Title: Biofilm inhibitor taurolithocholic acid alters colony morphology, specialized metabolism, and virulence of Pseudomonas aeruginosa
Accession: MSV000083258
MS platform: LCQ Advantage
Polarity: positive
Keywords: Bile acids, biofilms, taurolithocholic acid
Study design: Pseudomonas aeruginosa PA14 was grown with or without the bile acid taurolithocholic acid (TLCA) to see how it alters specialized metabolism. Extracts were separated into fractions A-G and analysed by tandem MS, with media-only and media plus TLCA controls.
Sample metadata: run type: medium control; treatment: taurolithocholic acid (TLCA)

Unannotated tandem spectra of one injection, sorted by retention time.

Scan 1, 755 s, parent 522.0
253.7 27
297.5 38
333.6 78
337.6 31
350.6 46
351.3 82
365.6 55
390.9 44
393.5 38
395.5 468
408.7 34
409.6 999
471.8 24
505.6 23
521.9 226

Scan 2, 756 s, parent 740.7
315.3 209
361.7 155
494.0 43
496.8 186
512.3 214
582.0 382
642.1 52
659.2 208
684.9 132
708.0 86
709.2 377
723.6 820
740.9 999

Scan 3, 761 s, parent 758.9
266.8 51
280.9 101
282.5 78
284.5 39
297.5 122
298.5 999
299.5 127
312.7 28
313.5 22
344.6 21
354.8 174
355.8 29
358.4 174
359.5 87
414.7 52
428.7 391
429.8 153
502.7 987
503.8 314
518.6 25
740.5 119
741.7 21

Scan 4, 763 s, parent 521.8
221.8 39
266.2 23
297.5 93
298.8 24
300.5 36
351.1 100
356.6 21
365.3 37
376.6 26
381.0 30
395.5 438
408.5 30
409.6 999
451.2 23
477.1 21
489.9 21
504.9 20
521.9 57

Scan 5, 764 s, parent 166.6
119.8 950
120.8 474
138.7 113
148.8 507
149.8 90
166.9 999

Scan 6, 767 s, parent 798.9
433.2 252
459.4 245
507.2 952
571.2 249
575.6 208
590.7 279
650.9 212
672.0 999
708.1 215
709.9 227
723.0 574
738.7 202
755.7 171
779.3 411
780.1 138
780.8 532
785.2 310

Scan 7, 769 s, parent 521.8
239.5 27
279.6 22
297.3 35
300.5 25
333.6 37
350.1 54
351.2 110
388.2 26
392.0 22
395.5 568
409.6 999
473.9 34
504.0 32
504.9 28
522.2 38

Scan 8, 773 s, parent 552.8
198.9 97
243.8 51
254.6 113
324.9 315
325.9 709
328.6 45
342.9 181
370.6 100
389.8 59
403.0 57
406.5 92
407.7 78
417.4 81
422.3 112
436.0 83
470.9 121
475.9 52
495.8 97
502.6 75
506.1 117
517.2 110
518.1 186
520.6 80
522.5 86
523.6 94
532.6 49
534.9 248
553.1 999

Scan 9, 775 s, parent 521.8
221.6 46
222.6 25
225.1 23
283.6 75
287.0 43
297.7 95
304.7 39
331.7 39
333.5 108
350.6 32
351.3 70
365.5 51
366.5 21
393.7 22
394.9 39
395.6 732
409.6 999
504.7 62
521.8 50

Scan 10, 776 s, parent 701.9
236.9 230
311.7 111
356.4 206
413.4 594
424.9 380
429.7 222
445.0 705
492.5 697
504.9 214
563.3 622
589.1 675
612.7 243
624.9 999
637.0 918
638.6 363
640.0 226
651.0 439
654.6 397
657.9 496
669.4 879
670.0 597
671.6 851
684.3 461

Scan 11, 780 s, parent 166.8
83.8 27
104.6 42
119.7 90
120.8 133
124.6 27
130.9 28
138.9 31
148.7 402
149.7 47
165.0 53
166.8 999

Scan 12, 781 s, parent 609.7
238.4 49
268.5 23
284.6 137
298.5 124
354.7 999
370.7 85
372.3 41
386.3 69
488.7 22
576.6 53
592.7 55
609.7 25

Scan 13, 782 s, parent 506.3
160.9 168
279.2 372
300.6 275
317.8 97
330.8 39
377.8 89
384.2 190
390.3 433
390.9 254
393.4 207
397.7 141
403.0 62
413.8 49
416.6 97
420.6 176
428.8 72
448.1 346
459.7 74
463.2 41
469.7 258
473.1 91
475.4 207
487.4 999
488.8 539
493.3 63
497.6 107
506.0 135

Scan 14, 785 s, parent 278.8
112.6 39
115.8 30
148.8 364
162.9 82
164.7 39
166.5 863
176.6 34
183.3 38
203.5 176
204.6 932
205.9 44
216.9 62
237.1 24
243.1 29
245.7 23
249.2 47
250.8 99
260.7 394
261.6 52
263.3 20
278.9 999

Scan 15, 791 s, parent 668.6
297.5 273
374.2 562
398.1 753
439.5 999
464.9 278
484.4 246
509.8 391
556.0 614
563.5 897
603.9 153

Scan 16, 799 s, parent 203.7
168.7 234
171.6 21
185.6 115
186.6 999
203.9 100

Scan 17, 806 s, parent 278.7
102.6 33
108.7 28
137.2 71
138.8 30
148.8 397
150.9 67
152.5 66
159.5 26
162.9 35
166.5 722
192.3 73
197.7 45
198.8 49
200.6 39
204.4 999
205.0 49
207.9 51
222.2 55
231.7 121
232.8 21
240.8 36
242.9 114
259.0 117
260.8 541
264.5 26
266.6 49
277.2 172
278.8 680

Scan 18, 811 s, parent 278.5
118.9 50
148.8 464
162.4 42
166.7 82
174.4 76
178.2 131
179.6 46
194.6 45
196.1 25
202.9 72
204.5 670
214.6 34
219.5 113
220.1 43
233.6 79
236.0 32
242.8 144
245.9 183
250.2 62
259.7 483
260.8 484
262.1 82
263.4 397
278.8 999

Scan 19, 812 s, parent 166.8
96.9 33
108.9 19
110.9 8
119.8 194
120.9 97
134.6 38
137.0 10
138.8 42
148.6 370
149.6 62
152.2 26
152.9 8
164.1 18
166.8 999

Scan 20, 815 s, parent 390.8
112.5 23
148.9 999
166.6 401
259.6 41
260.5 202
278.0 37
278.7 741

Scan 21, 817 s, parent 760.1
265.2 55
266.8 95
281.0 63
282.1 131
282.8 51
284.5 40
298.5 999
299.5 521
300.5 331
312.8 68
344.4 38
354.7 98
355.9 38
356.8 36
358.3 199
359.5 142
360.6 133
416.8 38
428.2 51
428.8 217
429.8 361
430.8 251
502.7 381
503.8 771
504.8 388
741.7 80
758.1 50
759.7 73

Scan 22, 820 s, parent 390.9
112.5 50
148.9 999
166.6 444
260.3 275
278.7 772

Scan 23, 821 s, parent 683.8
284.7 23
354.7 116
357.7 53
358.5 333
372.4 21
428.7 999
444.7 40
460.4 23
683.7 65

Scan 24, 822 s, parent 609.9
238.5 50
284.6 103
298.6 145
354.1 22
354.8 999
370.8 94
372.4 45
385.4 21
386.5 72
576.6 72
592.4 34
609.7 172

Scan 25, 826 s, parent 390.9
112.6 50
148.9 999
166.6 569
180.6 29
259.6 61
260.4 198
278.6 835
358.4 27

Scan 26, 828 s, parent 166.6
104.7 98
106.6 61
119.9 463
120.9 328
123.0 30
134.8 27
137.7 47
138.7 51
148.7 742
149.6 89
164.9 76
166.8 999

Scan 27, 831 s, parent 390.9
112.6 56
148.1 21
148.9 999
166.6 533
259.7 51
260.4 239
278.6 980
358.7 39

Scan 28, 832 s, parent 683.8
268.8 21
298.5 30
354.8 131
357.6 25
358.4 308
370.8 30
386.8 50
428.1 32
428.7 999
443.2 28
444.7 47
460.3 53
666.9 21
683.9 78

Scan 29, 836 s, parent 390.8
112.6 61
148.9 999
166.7 551
259.7 44
260.4 196
278.6 981

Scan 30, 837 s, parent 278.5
99.7 172
140.6 32
146.8 42
148.8 251
150.7 33
162.6 24
166.8 219
199.7 22
202.2 110
203.1 148
204.5 448
214.4 185
220.7 164
224.7 40
232.6 24
241.0 60
242.4 278
246.3 31
259.9 64
260.8 999
261.7 89
263.2 38

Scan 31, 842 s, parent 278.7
112.8 57
115.7 298
135.5 39
138.7 53
148.7 567
162.7 119
166.6 902
197.9 274
202.0 49
202.7 26
204.0 376
204.6 989
220.7 25
232.5 36
233.2 216
235.9 80
242.4 87
245.6 45
246.9 54
249.4 25
250.5 245
258.7 38
259.9 109
260.7 603
261.9 58
278.9 999

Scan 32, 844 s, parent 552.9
211.4 85
243.9 102
249.1 64
324.8 179
325.9 634
342.7 260
368.8 57
370.6 109
377.3 46
387.9 65
416.8 82
420.1 73
439.1 51
443.7 59
444.7 56
469.8 65
476.1 52
492.3 73
503.5 58
509.9 52
516.9 57
518.1 65
522.8 84
530.6 67
533.7 40
535.0 268
535.9 131
553.0 999

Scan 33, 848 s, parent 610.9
238.4 98
239.5 56
268.0 24
284.5 100
285.6 41
298.6 102
299.5 56
354.8 999
355.8 858
370.7 69
371.7 146
372.6 64
386.3 41
387.4 46
415.1 29
489.3 30
577.5 115
592.6 75
593.7 36
610.8 142

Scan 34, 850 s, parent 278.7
106.8 39
111.6 171
115.5 92
122.8 213
148.9 122
161.8 33
165.8 96
166.6 428
175.0 59
201.6 46
202.4 32
203.3 175
204.5 999
216.0 131
221.5 31
222.3 204
230.2 78
231.5 29
234.2 128
239.9 83
245.8 56
250.6 74
251.6 61
259.7 108
260.8 603
261.6 97
264.7 58
279.0 361

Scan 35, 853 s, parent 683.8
238.3 26
284.6 46
342.5 27
354.8 131
357.2 28
357.8 22
358.5 371
372.4 36
386.3 27
428.7 999
444.6 25
459.5 30
460.3 20

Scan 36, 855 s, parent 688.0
224.7 53
242.5 61
285.7 36
300.7 62
340.7 53
343.4 64
344.2 46
354.7 38
355.8 57
356.7 102
358.0 170
358.6 148
359.4 113
360.5 451
361.4 111
362.4 123
373.1 42
428.7 215
429.8 628
430.8 999
431.7 818
432.8 498
446.7 48
447.6 89
572.2 47
669.6 42
686.2 279
687.8 155

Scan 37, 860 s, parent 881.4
490.8 999
520.4 107
623.5 96
655.2 303
668.9 255
719.1 440
720.2 192
789.3 107
847.0 157
881.3 192

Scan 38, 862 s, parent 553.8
210.8 38
229.5 34
238.3 45
239.4 26
291.7 37
325.1 144
325.9 999
326.5 50
327.2 85
329.3 25
343.1 62
343.9 154
368.9 51
401.7 35
408.1 29
435.1 52
438.9 29
439.8 31
479.1 35
491.7 30
498.0 159
505.9 60
507.1 57
520.5 55
535.1 113
540.3 50
541.5 72
554.1 426

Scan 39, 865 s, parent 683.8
297.9 24
354.7 157
356.1 34
356.8 28
357.9 70
358.5 354
370.7 29
372.4 75
386.1 23
428.7 999
444.7 39
460.3 25
638.9 24
683.6 47

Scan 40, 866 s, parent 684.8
298.6 31
354.8 123
355.8 39
358.5 167
359.4 69
372.3 31
428.8 999
429.8 222
444.6 23
460.3 28
666.4 31
667.6 28
684.8 21

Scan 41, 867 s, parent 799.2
458.3 189
545.0 302
576.8 389
590.1 486
667.8 226
678.8 465
699.7 66
709.2 316
738.7 330
768.2 108
780.0 139
781.4 868
797.5 999

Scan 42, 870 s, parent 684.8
284.6 26
298.6 26
354.7 127
355.6 24
358.5 133
359.4 76
428.7 999
429.8 244
444.7 40
446.2 22
460.2 29
461.4 23
666.6 21
684.7 22

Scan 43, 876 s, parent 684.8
284.6 34
298.4 37
354.8 211
358.4 157
359.6 92
428.8 999
429.8 240
444.7 34
445.8 31
665.9 37
666.7 35

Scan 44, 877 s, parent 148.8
72.6 40
90.3 29
99.9 9
100.7 22
105.4 21
116.4 19
119.0 6
122.2 11
130.5 92
148.8 999

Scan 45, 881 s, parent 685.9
236.7 23
354.8 112
355.8 69
356.7 39
358.6 190
359.6 210
360.5 100
372.8 24
428.8 822
429.8 999
430.8 632
444.8 39
445.8 44
448.4 48
458.3 23
667.6 91
684.2 58
685.9 58

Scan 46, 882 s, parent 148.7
113.5 44
116.1 28
120.0 18
120.9 33
121.9 26
129.7 64
130.6 133
131.8 26
134.4 31
148.8 999

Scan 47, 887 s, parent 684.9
354.9 98
355.9 25
358.4 206
359.5 72
428.8 999
429.7 313
444.8 43
445.7 25
666.7 24
684.8 29

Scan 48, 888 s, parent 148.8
58.6 31
72.5 19
86.0 21
98.7 16
104.9 12
116.5 22
119.9 22
120.7 15
122.0 19
130.6 32
131.5 12
134.4 16
147.1 21
148.9 999

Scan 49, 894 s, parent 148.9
72.6 20
75.9 16
104.9 18
106.8 18
116.5 24
120.0 11
121.0 24
122.9 11
130.0 21
130.7 107
134.8 53
147.1 21
148.8 999

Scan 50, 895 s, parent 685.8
268.8 21
298.6 30
354.8 66
355.7 92
356.7 21
357.9 38
358.6 222
359.6 129
360.5 52
428.8 654
429.8 999
430.8 295
445.8 58
462.1 24
667.5 52
685.8 23

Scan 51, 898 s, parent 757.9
264.9 34
266.7 149
268.7 27
280.9 81
282.7 77
284.7 30
296.0 21
296.8 28
298.4 999
312.5 48
341.0 28
342.3 30
344.5 61
354.9 64
358.3 282
414.8 101
428.8 465
502.1 52
502.7 777
518.8 21
740.4 24
758.2 30
